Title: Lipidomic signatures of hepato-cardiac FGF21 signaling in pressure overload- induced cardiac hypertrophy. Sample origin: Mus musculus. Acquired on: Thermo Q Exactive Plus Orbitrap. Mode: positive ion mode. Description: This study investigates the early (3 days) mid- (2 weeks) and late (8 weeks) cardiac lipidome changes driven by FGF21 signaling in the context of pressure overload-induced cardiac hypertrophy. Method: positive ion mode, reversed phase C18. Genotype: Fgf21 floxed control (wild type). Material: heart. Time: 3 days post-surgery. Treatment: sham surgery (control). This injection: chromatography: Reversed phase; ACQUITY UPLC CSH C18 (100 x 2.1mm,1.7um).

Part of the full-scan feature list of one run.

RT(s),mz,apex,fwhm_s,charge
399,344.2270,1.7e5,15,-
399,486.5022,1.4e5,22,-
399,791.7103,1.2e5,6,-
399,328.1958,1.1e5,9,-
399,659.5445,9.3e4,8,-
399,965.6934,9.0e4,5,-
399,468.3887,8.0e4,9,-
399,212.1277,7.4e4,9,-
401,865.6248,8.8e5,13,-
401,850.6046,4.4e5,6,-
401,184.1805,2.2e5,10,-
401,338.3407,2.0e5,20,-
401,153.1383,1.7e5,19,-
401,424.4867,1.7e5,17,-
401,172.1886,1.6e5,13,-
401,238.2272,1.3e5,19,-
401,939.6771,1.3e5,6,-
401,346.3095,1.2e5,17,-
401,512.4150,1.1e5,10,-
401,516.3311,9.0e4,5,-
401,164.1067,7.3e4,6,-
401,224.1276,1.8e6,17,-
401,186.0577,4.6e5,18,-
401,830.5495,4.5e5,20,1
401,274.2732,2.8e5,20,-
401,389.3961,1.3e5,17,-
401,300.2009,1.2e5,15,-
401,738.5794,1.2e5,8,-
401,305.3025,8.7e4,10,-
401,300.1437,7.3e4,6,-
404,932.6211,7.9e5,9,1
404,818.6030,6.2e5,9,1
404,752.5592,6.1e5,10,-
404,909.5448,5.1e5,7,-
404,884.6144,4.8e5,11,1
404,946.6364,4.5e5,9,-
404,974.6673,4.3e5,7,-
404,755.6059,3.0e5,21,-
404,797.5861,2.9e5,21,-
404,814.5724,2.7e5,12,-
404,774.5805,2.5e5,12,-
404,769.5824,1.8e5,7,-
406,651.5340,1.7e6,25,1
406,840.6205,1.2e6,14,1
406,341.3042,9.6e5,12,-
406,1496.0656,4.3e5,12,-
406,361.2728,3.9e5,7,-
406,583.3235,3.9e5,9,-
406,603.2923,2.1e5,7,-
406,415.2106,1.9e5,34,-
408,840.5736,1.2e6,10,1
408,624.4739,4.4e5,13,-
408,958.6308,4.2e5,10,-
408,798.5401,4.1e5,10,1
410,851.6253,1.9e6,12,1
410,865.6410,1.6e6,8,-
410,930.6045,1.6e6,8,1
410,193.3661,1.0e6,8,-
410,195.7666,8.5e5,10,-
410,193.3636,7.3e5,8,-
410,913.5778,6.6e5,8,-
410,193.4894,5.8e5,8,-
410,195.7640,5.6e5,8,-
410,193.4936,5.2e5,6,-
410,193.4915,4.9e5,7,-
410,796.5808,4.3e5,22,-
410,823.5460,4.0e5,8,-
410,193.4873,3.6e5,10,-
410,191.2555,3.2e5,8,-
410,879.6559,3.2e5,10,-
410,191.2533,2.4e5,7,-
410,175.1225,1.5e5,13,-
412,623.4778,1.5e6,8,1
412,786.5022,8.7e5,14,1
412,783.2870,3.7e5,10,-
412,851.6072,3.3e5,18,1
412,193.6150,2.2e5,8,-
413,167.1539,1.7e6,12,-
413,804.5500,1.1e6,16,1
413,866.6238,8.9e5,8,1
413,800.5788,3.7e5,9,-
413,242.2835,1.2e5,32,-
414,768.5916,1.3e6,12,1
414,198.8535,4.6e5,8,-
414,818.5654,4.3e5,39,-
414,551.5027,3.5e5,10,-
414,761.5884,3.1e5,8,-
414,1486.0234,3.0e5,5,-
414,658.5398,3.0e5,17,-
414,198.9757,2.4e5,5,-
414,198.9819,2.2e5,7,-
414,196.5220,1.8e5,6,-
415,760.5279,1.7e6,12,-
415,850.5578,3.4e5,17,-
415,198.8510,2.7e5,8,-
417,771.5734,2.5e5,10,-
417,536.5029,2.4e5,6,-
417,198.9738,1.7e5,8,-
418,202.2706,2.5e5,6,-
418,740.5435,2.2e5,5,-
418,651.4925,2.0e5,6,-
418,863.5639,1.8e6,7,1
418,761.5301,8.2e5,12,1
418,866.6360,8.1e5,10,-
418,649.4702,3.5e5,8,-
418,202.2683,1.9e5,8,-
418,371.3148,1.8e5,37,-
418,196.6341,1.7e5,6,-
420,167.1539,1.7e6,16,-
420,812.5166,7.2e5,8,1
420,880.5673,6.9e5,8,-
420,754.5726,5.9e5,8,-
420,717.5901,5.2e5,6,-
420,813.5981,4.2e5,10,-
420,199.8707,3.9e5,8,-
420,619.4376,3.9e5,7,3
420,891.6373,3.4e5,6,-
420,805.5930,3.4e5,31,-
420,863.5428,3.0e5,7,-
420,567.9100,2.4e5,20,-
420,199.8683,2.1e5,6,-
422,877.6397,1.5e6,9,1
422,891.6572,1.1e6,7,1
422,736.5851,7.1e5,9,1
422,649.4967,4.4e5,12,-
422,700.5718,3.7e5,6,-
422,338.3409,2.4e5,41,-
423,339.2885,4.3e5,12,-
423,195.7421,1.2e5,5,-
425,816.6181,4.9e5,5,-
425,721.5553,3.0e5,14,-
425,1463.1470,2.6e5,11,1
425,313.2729,2.1e5,21,-
425,650.4882,1.9e5,8,-
425,752.5205,1.9e5,15,-
425,659.4914,5.6e5,7,2
425,680.5257,3.8e5,11,1
425,445.3668,3.2e5,12,-
425,439.9961,3.0e5,10,-
425,226.1197,2.1e5,21,-
425,189.7645,2.0e5,8,-
425,193.6987,1.5e5,12,-
427,761.5600,1.9e6,8,1
427,193.5798,5.6e5,9,-
427,828.6528,4.2e5,9,-
427,780.5883,3.6e5,15,-
427,826.5958,3.4e5,12,-
427,759.2497,3.2e5,6,-
427,193.7013,2.7e5,5,-
427,197.7674,1.9e5,8,-
427,197.7651,1.8e5,8,-
427,161.1070,1.8e5,24,-
427,193.8230,9.7e4,5,-
429,848.6254,4.6e5,17,1
429,189.7668,3.2e5,9,-
429,193.5771,3.1e5,11,-
429,193.7088,2.1e5,8,-
429,729.5248,2.1e5,8,-
429,568.4116,1.8e5,17,-
430,348.3252,1.1e5,10,-
431,816.6210,6.4e5,7,-
431,517.8839,3.2e5,6,-
431,195.1224,1.7e5,23,-
431,238.2272,1.6e5,18,-
432,838.5578,1.7e6,14,1
432,768.5517,4.6e5,6,-
432,690.5054,3.9e5,9,-
432,769.5550,3.9e5,7,-
432,773.5299,1.9e5,6,-
432,424.3624,1.4e5,30,-
432,458.4712,1.2e5,68,-
432,183.1013,1.0e5,9,-
432,153.0907,9.8e4,29,-
432,156.1380,9.4e4,32,-
434,698.5128,4.4e5,9,1
434,165.0907,2.2e5,6,-
434,802.6062,1.6e5,8,-
434,866.6537,1.4e5,7,-
434,270.3148,1.1e5,24,-
434,360.2372,9.5e4,26,-
435,850.5579,1.2e6,15,1
435,710.5131,3.4e5,8,1
435,895.6165,3.2e5,14,1
435,828.5487,1.9e5,26,-
435,388.2533,1.4e5,74,-
435,465.3317,1.3e5,6,-
435,910.6345,1.3e5,10,-
436,867.5644,4.0e5,11,1
436,951.6784,2.9e5,10,1
436,850.5386,2.1e5,9,1
436,1475.1486,2.0e5,5,1
436,433.3286,2.0e5,9,2
436,1482.0863,1.3e5,9,1
436,875.6453,1.3e5,17,-
436,629.5408,8.1e4,7,-
436,612.5559,7.4e4,7,-
436,197.2009,7.3e4,12,-
436,171.1852,9.1e5,9,-
436,269.2105,7.9e4,9,-
437,937.6624,4.3e5,11,1
437,884.6133,2.1e5,14,1
437,909.6321,2.1e5,11,-
437,185.0764,2.1e5,13,-
437,748.5848,1.8e5,14,1
437,877.6411,1.2e5,8,-
437,328.1958,8.6e4,26,-
437,923.6476,7.4e4,8,-
438,224.1276,1.2e6,9,-
438,842.5645,7.3e5,11,1
438,824.5766,5.1e5,8,1
438,878.6373,3.5e5,13,1
438,1498.0803,2.7e5,8,1
438,158.1537,1.6e5,67,-
438,799.5449,1.3e5,8,1
438,1457.1033,1.0e5,5,-
438,858.5395,7.1e4,13,-
439,599.5029,5.1e5,9,1
439,812.5245,2.3e5,10,1
439,874.6415,2.0e5,13,-
439,389.3962,1.3e5,19,-
439,836.5860,9.8e4,10,-
439,620.4417,9.1e4,18,-
439,755.6056,8.3e4,8,-
441,1480.0343,6.6e5,7,1
441,730.5742,3.5e5,18,1
441,827.6246,2.5e5,9,-
441,153.1383,2.2e5,48,-
441,837.0701,1.4e5,15,1
441,841.6409,1.3e5,8,-
441,659.5442,1.3e5,59,-
441,681.5281,1.1e5,6,-
441,829.6242,1.0e5,10,-
441,599.4833,7.2e4,8,-
443,610.5763,6.6e5,8,1
443,789.5476,6.2e5,15,-
443,749.6168,4.2e5,9,1
443,762.5048,3.6e5,10,1
443,762.5994,2.8e5,10,1
443,736.5274,2.1e5,23,1
443,465.0809,1.9e5,7,-
443,827.5596,1.2e5,22,-
443,559.0527,1.0e5,12,-
443,634.5401,9.9e4,39,-
443,302.3046,9.0e4,27,-
443,242.2585,8.6e4,56,-
443,170.0961,8.5e4,16,-
443,901.6625,7.7e4,10,-
443,239.1273,7.0e4,18,-
443,842.6363,5.8e5,14,1
443,690.5430,3.8e5,11,1
443,464.8301,2.1e5,11,-
443,805.5550,2.0e5,17,-
443,852.6093,2.0e5,10,-
443,864.6204,1.7e5,14,-
443,838.5717,1.2e5,10,-
443,214.2273,1.2e5,29,-
443,495.3827,1.2e5,11,-
443,781.5945,9.8e4,19,-
443,731.6060,8.8e4,13,-
443,229.2269,7.8e4,24,-
444,928.6527,1.6e5,20,2
444,1478.1122,1.6e5,8,1
444,222.1485,1.4e5,55,-
444,152.1067,1.4e5,24,-
444,684.5560,1.1e5,22,-
444,176.1278,9.0e4,30,-
444,533.3900,8.3e4,4,-
445,790.5217,1.5e6,6,1
445,620.1067,2.7e5,13,-
445,826.5559,1.7e5,20,-
445,484.3836,1.6e5,32,-
445,797.5284,1.4e5,15,-
445,327.0074,8.7e4,51,-
445,640.5871,8.4e4,8,-
445,186.1962,7.6e4,15,-
446,619.4382,3.8e5,15,-
446,178.1587,1.9e5,81,-
446,837.5720,1.5e5,10,-
446,364.2320,8.1e4,20,-
446,694.4950,7.4e4,11,-
448,169.1696,1.4e6,63,1
448,788.5444,1.0e6,21,-
448,494.8808,2.4e5,10,-
448,195.1224,1.6e5,11,-
448,862.6213,1.5e5,11,-
448,346.3097,1.5e5,70,-
448,706.5391,1.4e5,16,-
448,831.5502,1.3e5,20,-
448,540.4465,1.0e5,8,-
449,814.5701,2.0e6,12,1
449,816.5517,1.1e6,7,1
449,702.4923,7.5e5,10,2
449,468.6630,1.6e5,13,3
449,1486.0794,1.2e5,10,1
449,713.5140,1.1e5,8,-
449,226.1797,1.0e5,63,-
449,860.5955,9.7e4,14,-
449,512.4150,9.0e4,26,-
449,840.6209,8.7e4,15,-
449,185.9831,8.6e4,17,-
449,369.4277,8.4e4,13,-
449,227.2113,7.2e4,24,-
449,388.2686,7.1e4,29,-
451,760.5297,2.1e5,15,1
451,1403.9740,1.8e5,8,1
451,909.6684,1.3e5,10,-
451,735.4959,8.7e4,7,-
451,193.1219,7.2e4,28,-
452,850.6417,9.9e5,12,1
452,889.5790,7.1e5,9,1
452,853.6412,3.2e5,9,1
452,239.1484,2.0e5,66,-
452,777.5619,1.8e5,11,-
452,486.3548,1.4e5,20,-
452,653.5511,1.4e5,12,1
452,850.6232,1.3e5,10,1
452,889.5568,9.3e4,9,-
453,906.6055,1.5e6,10,1
453,171.1852,1.0e6,33,-
453,744.5540,6.5e5,10,1
453,788.5231,5.4e5,15,1
453,625.5188,4.8e5,12,1
453,906.5820,2.3e5,7,1
453,210.1961,1.9e5,26,-
453,830.5456,1.8e5,13,-
453,867.6582,1.8e5,12,1
453,868.6415,1.5e5,15,1
453,934.6358,9.7e4,9,-
453,183.0778,9.4e4,28,-
454,552.4616,1.3e5,7,1
454,700.5284,1.3e5,9,1
454,769.5935,1.1e5,6,-
454,799.5927,9.2e4,15,-
454,230.2474,8.6e4,28,-
454,327.2522,8.4e4,23,-
454,460.2684,8.1e4,15,-
454,274.1642,7.8e4,52,-
454,704.5158,7.5e4,21,-
454,925.6993,7.3e4,7,-
455,1482.0496,2.3e5,8,1
455,438.3782,1.5e5,66,-
455,399.2499,1.5e5,66,1
455,856.5804,1.2e5,7,-
456,168.1573,2.5e5,113,-
456,528.4103,1.3e5,51,-
456,520.0481,1.3e5,9,-
456,320.2060,9.0e4,26,-
456,631.4933,8.5e4,8,-
456,862.6513,8.2e4,15,-
456,420.2584,7.9e4,7,-
456,390.2478,7.0e4,21,-
458,866.6362,4.2e5,18,1
458,572.4363,2.0e5,21,-
458,514.5340,1.9e5,38,-
458,526.4307,1.3e5,66,-
458,738.5054,9.5e4,7,-
458,300.1438,9.5e4,32,-
460,575.5029,5.0e5,8,1
460,747.6027,3.5e5,12,-
460,876.6561,2.4e5,7,-
460,842.6047,1.9e5,10,-
460,376.2322,9.4e4,19,-
460,399.3464,7.1e4,20,-
462,788.5947,4.3e5,12,-
462,730.5078,3.5e5,7,-
462,729.5905,2.2e5,13,-
462,726.5810,1.6e5,12,-
462,194.4207,1.3e5,10,-
462,1482.0869,1.2e5,7,1
462,542.5655,1.0e5,10,-
462,496.4201,8.6e4,62,-
462,192.5197,8.0e4,10,-
463,526.2923,1.9e6,10,1
463,656.5242,6.2e5,10,1
463,762.5404,3.2e5,12,1
463,730.5440,3.0e5,9,-
463,717.5627,2.0e5,23,-
463,747.8516,2.0e5,9,-
463,770.5687,1.7e5,12,-
463,189.3664,1.3e5,9,-
463,191.5583,1.1e5,6,-
463,425.4902,8.8e4,40,-
464,508.2817,1.4e6,10,1
464,849.6466,1.4e6,12,-
464,364.2604,6.4e5,10,1
464,187.2555,3.0e5,6,-
464,863.6634,2.4e5,9,1
464,187.2533,1.4e5,8,-
464,337.2729,8.3e4,27,-
464,227.2001,7.4e4,19,-
464,392.2867,7.3e4,50,-
465,385.2730,6.6e5,10,1
465,730.5183,4.2e5,7,1
465,824.6263,3.4e5,16,1
465,1494.0876,3.0e5,13,1
465,641.5508,2.7e5,8,-
465,786.4826,1.9e5,13,-
465,749.1971,1.7e5,10,-
465,211.1325,1.1e5,56,-
465,189.3643,1.0e5,8,-
